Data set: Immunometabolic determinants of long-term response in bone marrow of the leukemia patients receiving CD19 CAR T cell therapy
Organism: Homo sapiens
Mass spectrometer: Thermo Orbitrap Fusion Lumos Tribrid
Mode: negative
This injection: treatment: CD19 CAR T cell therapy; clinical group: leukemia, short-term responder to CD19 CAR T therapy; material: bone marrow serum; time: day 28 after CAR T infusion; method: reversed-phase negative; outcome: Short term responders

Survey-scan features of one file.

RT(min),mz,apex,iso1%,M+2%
5.82,343.067,6.5e5,17,-
5.82,202.913,3.9e5,-,-
5.84,315.864,2.9e5,-,-
5.84,278.874,2.5e5,-,-
5.85,279.099,3.8e5,-,-
5.85,331.061,3.0e5,-,-
5.85,261.088,2.4e5,-,-
5.85,324.073,2.2e5,-,-
5.88,249.038,2.9e5,-,-
5.88,135.045,2.5e5,-,-
5.88,288.984,1.9e5,-,-
5.88,163.040,1.8e5,-,-
5.89,109.030,5.7e5,8,-
5.92,355.072,7.7e5,-,-
5.92,259.130,2.6e5,-,-
5.93,292.044,1.7e5,-,-
5.94,127.040,2.5e5,-,-
5.94,157.051,2.3e5,-,-
5.95,465.163,9.7e5,25,-
5.95,411.127,2.6e5,-,-
5.97,246.992,5.9e5,9,-
5.97,209.068,3.2e5,-,-
5.98,188.908,4.3e5,-,-
5.98,121.044,3.4e5,-,-
5.99,222.077,2.2e5,-,-
5.99,190.905,1.7e5,-,-
6.00,522.184,4.2e5,-,-
6.00,143.071,1.9e5,-,-
6.00,941.929,1.9e5,80,-
6.01,609.217,2.1e5,30,-
6.02,259.130,1.0e6,15,-
6.02,281.112,1.9e5,-,-
6.04,124.122,1.8e5,-,-
6.04,319.104,4.2e5,-,-
6.04,925.452,3.7e5,41,-
6.06,337.057,5.0e5,18,23
6.06,158.082,3.8e5,-,-
6.06,190.054,3.2e5,-,-
6.07,207.837,3.2e5,-,-
6.07,195.811,2.6e5,-,-
6.09,822.292,4.2e5,44,-
6.09,724.244,3.0e5,41,-
6.12,470.088,4.5e5,18,-
6.12,285.062,2.5e5,-,-
6.13,170.833,2.3e5,-,-
6.14,142.066,5.3e5,-,-
6.14,203.997,4.4e5,-,-
6.14,186.056,3.5e5,-,-
6.15,293.114,5.8e5,-,-
6.15,156.013,1.9e5,-,-
6.16,121.044,3.5e5,-,-
6.16,298.087,2.4e5,-,-
6.16,254.061,2.2e5,-,-
6.16,328.152,1.9e5,-,-
6.17,334.911,2.5e5,-,-
6.17,648.301,1.7e5,-,-
6.18,205.840,3.2e5,-,-
6.20,144.046,1.7e5,-,-
6.21,160.842,6.9e5,-,-
6.21,162.839,6.5e5,5,36
6.21,197.808,3.3e5,-,-
6.21,217.866,2.3e5,-,-
6.22,612.301,2.3e5,-,-
6.23,371.098,4.2e5,-,-
6.24,534.257,3.5e5,32,-
6.25,296.071,3.7e5,14,-
6.26,206.973,7.2e5,-,-
6.28,257.819,6.5e5,-,-
6.28,255.822,6.3e5,-,-
6.28,219.846,5.4e5,-,-
6.28,225.897,4.4e5,-,-
6.28,215.869,3.5e5,-,-
6.28,221.843,3.2e5,-,-
6.28,229.874,2.8e5,-,-
6.28,259.816,2.2e5,-,-
6.28,265.851,2.0e5,-,-
6.28,168.836,1.9e5,-,-
6.28,182.046,1.8e5,-,-
6.29,1075.518,6.7e5,62,-
6.29,256.955,3.5e5,-,-
6.29,537.256,3.0e5,-,-
6.30,129.056,3.9e5,-,-
6.32,620.752,8.2e5,-,-
6.32,623.759,8.0e5,69,-
6.32,1226.541,4.9e5,63,-
6.32,330.029,4.6e5,-,-
6.32,631.744,3.6e5,109,-
6.32,639.224,3.1e5,-,-
6.32,631.258,2.3e5,-,-
6.32,620.267,1.9e5,-,-
6.32,641.748,1.7e5,-,-
6.32,684.795,1.2e6,68,-
6.32,704.768,5.2e5,73,-
6.32,178.296,4.9e5,-,-
6.32,173.991,3.0e5,-,-
6.32,695.786,2.5e5,-,-
6.32,240.979,2.1e5,-,-
6.33,1040.478,6.8e5,52,-
6.33,641.279,6.7e5,66,-
6.33,498.257,6.2e5,-,-
6.33,539.709,3.9e5,52,-
6.33,1261.582,3.3e5,76,-
6.33,700.260,3.1e5,96,-
6.33,368.972,3.1e5,-,-
6.33,1348.613,2.5e5,69,-
6.33,661.252,2.4e5,73,-
6.33,508.745,2.3e5,-,-
6.34,165.019,9.9e5,8,-
6.34,777.826,3.0e5,-,-
6.36,171.012,5.9e5,-,-
6.36,159.066,4.9e5,9,-
6.36,207.837,1.7e5,-,-
6.37,246.038,1.1e6,-,-
6.37,331.989,5.5e5,-,-
6.37,285.984,3.7e5,-,-
6.37,322.974,3.1e5,-,-
6.37,236.010,3.0e5,-,-
6.37,308.009,2.4e5,-,-
6.38,197.043,1.1e6,10,-
6.38,282.994,9.7e5,7,7
6.38,330.096,7.2e5,-,-
6.38,281.101,4.3e5,-,-
6.38,259.014,3.1e5,-,-
6.38,274.986,2.4e5,-,-
6.38,277.976,2.2e5,-,-
6.38,187.014,1.9e5,-,-
6.39,761.283,1.3e6,130,-
6.39,781.279,1.1e6,114,-
6.39,319.984,6.7e5,-,-
6.39,722.312,5.6e5,60,-
6.39,780.260,4.5e5,-,-
6.39,772.275,4.4e5,113,-
6.39,369.082,4.2e5,-,-
6.39,812.245,4.1e5,22,-
6.39,182.829,3.4e5,-,-
6.39,178.300,2.9e5,-,-
6.39,182.954,2.5e5,-,-
6.39,791.259,2.5e5,77,-
6.39,347.171,2.2e5,-,-
6.39,280.998,2.1e5,-,-
6.39,265.031,2.0e5,-,-
6.39,182.834,2.0e5,-,-
6.39,171.008,2.0e5,-,-
6.39,780.763,1.9e5,-,-
6.39,207.051,1.8e5,-,-
6.39,798.244,1.8e5,-,-
6.40,1463.640,9.2e5,84,45
6.40,121.044,4.2e5,-,-
6.40,784.264,3.2e5,144,-
6.40,789.241,2.9e5,-,-
6.40,162.983,2.7e5,-,-
6.40,776.263,2.5e5,-,-
6.40,424.094,2.5e5,-,-
6.40,756.776,2.2e5,93,-
6.40,793.246,1.8e5,129,-
6.41,241.119,2.0e5,-,-
6.43,131.071,2.5e5,-,-
6.43,331.091,2.4e5,-,-
6.43,145.062,2.3e5,-,-
6.44,276.001,4.5e5,-,-
6.44,910.446,2.0e5,-,-
6.45,114.952,5.1e5,-,-
6.45,371.098,1.7e5,-,-
6.46,197.808,2.7e5,-,-
6.47,142.947,3.4e5,-,-
6.47,949.391,2.7e5,-,-
6.47,195.811,2.0e5,-,-
6.49,261.007,6.5e5,9,-
6.49,747.369,9.1e5,42,-
6.49,763.327,4.4e5,40,-
6.49,414.098,3.5e5,20,-
6.50,837.783,6.4e5,76,-
6.50,833.275,5.8e5,113,-
6.50,828.800,4.0e5,91,-
6.50,848.774,2.6e5,86,-
6.50,825.793,2.6e5,96,-
6.50,178.296,2.3e5,-,-
6.50,836.784,1.9e5,102,-
6.50,844.265,1.9e5,144,-
6.52,230.997,2.7e5,-,-
6.52,352.854,2.3e5,-,-
6.53,441.236,5.5e5,24,-
6.53,444.072,2.4e5,-,-
6.53,782.291,1.9e5,63,-
6.54,218.997,4.8e5,-,-
6.54,241.119,3.6e5,-,-
6.54,835.348,2.9e5,45,-
6.55,496.065,1.1e6,18,-
6.55,536.010,3.9e5,-,-
6.55,573.000,3.5e5,-,-
6.55,252.045,2.6e5,-,-
6.55,486.036,2.5e5,-,-
6.55,528.002,2.5e5,-,-
6.55,564.052,1.8e5,-,-
6.56,258.992,6.4e5,9,-
6.56,121.030,2.9e5,-,-
6.57,649.285,6.6e5,34,-
6.57,768.821,2.0e5,-,-
6.58,215.092,4.9e5,-,-
6.58,275.023,2.5e5,-,-
6.58,625.300,2.3e5,35,-
6.58,302.115,2.2e5,-,-
6.58,1401.667,2.0e5,160,-
6.59,273.007,3.3e5,-,-
6.59,801.838,1.8e5,91,-
6.60,1089.413,9.0e5,58,16
6.60,555.194,3.1e5,-,-
6.60,194.046,2.7e5,-,-
6.61,282.994,1.0e6,12,8
6.61,281.101,9.5e5,12,-
6.61,187.014,3.7e5,-,-
6.61,274.986,2.8e5,-,-
6.61,236.988,2.1e5,-,-
6.61,265.031,1.9e5,-,-
6.61,367.051,1.7e5,-,-
6.62,319.984,7.5e5,11,-
6.62,259.014,5.2e5,9,9
6.62,558.100,3.2e5,-,-
6.62,273.978,2.5e5,-,-
6.62,125.873,1.7e5,-,-
6.63,219.845,5.0e5,-,-
6.63,215.868,3.3e5,-,-
6.63,424.044,2.5e5,-,-
6.63,198.023,2.3e5,-,-
6.63,523.060,2.2e5,-,-
6.63,364.047,2.1e5,-,-
6.64,527.692,4.7e5,-,-
6.64,279.990,4.0e5,-,-
6.64,1056.392,3.8e5,-,-
6.64,446.994,1.9e5,-,-
6.67,419.073,6.7e5,-,-
6.67,456.063,5.6e5,-,-
6.67,827.322,3.1e5,-,-
6.67,369.099,2.9e5,-,-
6.67,463.220,2.7e5,-,-
6.69,688.786,7.9e5,73,-
6.69,919.417,3.6e5,-,-
6.69,606.744,3.5e5,-,-
6.69,1192.513,2.6e5,-,-
6.69,722.301,2.0e5,-,-
6.70,186.114,3.2e5,-,-
6.70,534.717,2.9e5,-,-
6.70,554.690,2.2e5,87,-
6.71,1105.481,4.2e5,68,-
6.71,178.297,1.9e5,-,-
6.72,578.247,1.2e6,33,-
6.72,280.993,5.1e5,-,-
6.72,282.991,4.9e5,-,-
6.72,635.269,3.1e5,-,-
6.72,201.113,2.3e5,-,-
6.72,151.040,2.2e5,-,-
6.72,1127.429,1.1e6,63,19
6.72,209.046,6.1e5,-,-
6.72,574.202,4.0e5,-,-
6.72,942.349,3.4e5,-,-
6.72,241.119,1.7e5,-,-
6.73,350.151,4.6e5,-,-
6.74,679.723,6.8e5,101,-
6.74,675.249,4.8e5,-,-
6.74,684.231,4.4e5,75,-
6.74,1307.540,4.1e5,65,-
6.74,695.222,3.1e5,57,-
6.74,612.746,2.6e5,-,-
6.74,672.242,2.6e5,60,-
6.74,690.714,2.4e5,96,-
6.75,240.981,7.3e5,-,-
6.75,161.024,1.9e5,-,-
6.76,837.328,5.1e5,48,-
6.76,215.002,1.9e5,-,-
6.77,230.997,2.8e5,-,-
6.77,528.090,1.8e5,-,-
6.79,456.201,2.6e5,18,-
6.80,484.176,7.4e5,54,-
6.80,470.088,5.7e5,-,-
6.80,991.341,3.0e5,-,-
6.81,392.183,7.2e5,-,-
6.81,1013.386,3.8e5,57,-
6.81,172.098,2.6e5,-,-
6.82,613.238,6.4e5,69,-
6.83,740.290,1.2e6,39,-
6.83,265.851,2.1e5,-,-
6.84,255.822,6.5e5,-,-
6.84,162.839,5.6e5,-,-
6.84,160.842,5.3e5,-,-
6.84,221.842,3.3e5,-,-
6.84,188.998,3.1e5,-,-
6.84,170.833,2.2e5,-,-
6.84,157.863,1.7e5,-,-
6.85,194.046,1.7e5,-,-
6.86,495.224,6.8e5,22,-
6.86,239.903,5.7e5,-,-
6.86,626.248,5.2e5,36,-
6.86,207.837,3.3e5,-,-
6.86,195.811,2.6e5,-,-
6.86,259.816,2.2e5,-,-
6.86,195.064,1.9e5,-,-
6.86,598.252,1.9e5,-,-
6.86,199.805,1.7e5,-,-
6.87,257.819,6.4e5,-,-
6.87,197.808,3.4e5,-,-
6.88,273.098,2.0e5,-,-
6.88,781.351,4.4e5,38,-
6.88,233.013,2.3e5,-,-
6.88,528.090,1.7e5,-,-
6.89,728.769,6.7e5,79,-
6.89,544.085,2.8e5,-,-
6.89,877.299,2.6e5,-,-
6.90,497.205,3.2e5,-,-
6.93,381.076,4.8e5,15,-
6.93,439.161,2.4e5,-,-
6.93,217.866,2.1e5,-,-
6.94,212.002,5.8e5,7,-
6.95,205.840,3.5e5,-,-
6.96,369.083,1.8e5,-,-
6.96,185.082,1.7e5,-,-
6.97,303.146,2.0e5,-,-
6.98,165.056,7.5e5,12,-
6.98,679.780,3.1e5,72,-
6.99,207.086,5.1e5,-,-
6.99,206.082,4.4e5,-,-
7.01,273.124,5.3e5,-,-
7.02,955.490,5.0e5,51,-
7.02,347.997,4.6e5,11,-
7.03,692.218,6.2e5,76,-
7.03,683.236,4.3e5,82,-
7.03,217.108,4.0e5,14,-
7.03,680.228,3.3e5,71,-
7.03,698.701,1.7e5,113,-
7.04,1323.514,1.1e6,68,27
7.04,153.019,7.8e5,9,-
7.04,687.710,7.2e5,103,-
7.04,211.098,5.3e5,-,-
7.04,277.069,2.7e5,-,-
7.04,703.209,2.6e5,-,-
7.04,164.927,2.0e5,-,-
7.08,245.093,3.4e5,-,-
7.09,145.931,8.8e5,-,-
7.09,310.051,6.8e5,-,-
7.09,223.020,4.0e5,-,-
7.09,687.760,3.9e5,-,-
7.09,272.054,3.7e5,-,-
7.09,176.998,3.5e5,-,-
7.09,224.999,3.4e5,-,-
7.09,752.748,3.0e5,-,-
7.09,233.931,2.8e5,-,-
7.09,230.956,2.5e5,-,-
7.09,242.013,2.4e5,-,-
7.09,158.061,2.2e5,-,-
7.09,216.993,2.2e5,-,-
7.09,249.019,2.1e5,-,-
7.09,173.926,1.9e5,-,-
7.09,365.885,1.9e5,-,-
7.10,1395.052,1.2e6,-,-
7.10,738.728,1.0e6,79,-
7.10,151.071,9.4e5,-,-
7.10,726.738,9.2e5,76,-
7.10,1416.531,8.7e5,57,-
7.10,722.230,7.8e5,-,-
7.10,470.138,7.7e5,-,-
7.10,746.735,6.9e5,78,-
7.10,351.111,6.9e5,-,-
7.10,130.993,6.2e5,-,-
7.10,127.076,6.0e5,-,-
7.10,718.233,6.0e5,-,-
7.10,121.044,5.8e5,-,-
7.10,737.734,5.7e5,-,-
7.10,174.193,5.5e5,-,-
7.10,741.217,5.4e5,91,-
7.10,209.004,5.2e5,-,-
7.10,721.232,4.5e5,72,-
7.10,174.318,4.2e5,-,-
7.10,749.230,4.0e5,-,-
7.10,261.134,3.6e5,-,-
7.10,688.766,3.3e5,-,-
7.10,174.198,3.1e5,-,-
7.10,146.987,2.7e5,-,-
7.10,717.732,2.7e5,-,-
7.10,281.025,2.3e5,-,-
7.10,357.021,1.9e5,-,-
7.10,229.108,1.9e5,-,-
7.10,224.861,1.7e5,-,-
7.11,745.715,3.9e5,-,-
7.11,749.718,3.7e5,65,-
7.11,722.732,2.6e5,-,-
7.11,224.563,2.3e5,-,-
7.11,180.992,1.8e5,-,-
7.11,117.019,1.7e5,-,-
7.12,381.076,9.3e5,21,-
7.13,359.125,3.5e5,-,-
7.13,197.082,1.8e5,-,-
7.14,1288.106,3.7e5,-,-
7.14,255.822,3.0e5,-,-
7.14,129.936,2.0e5,-,-
7.14,697.340,1.8e5,-,-
7.15,231.124,2.6e5,-,-
7.16,485.167,1.1e6,-,-
7.16,429.159,3.3e5,-,-
7.18,255.114,7.8e5,17,-
7.18,273.124,7.7e5,18,-
7.19,203.002,6.8e5,-,-
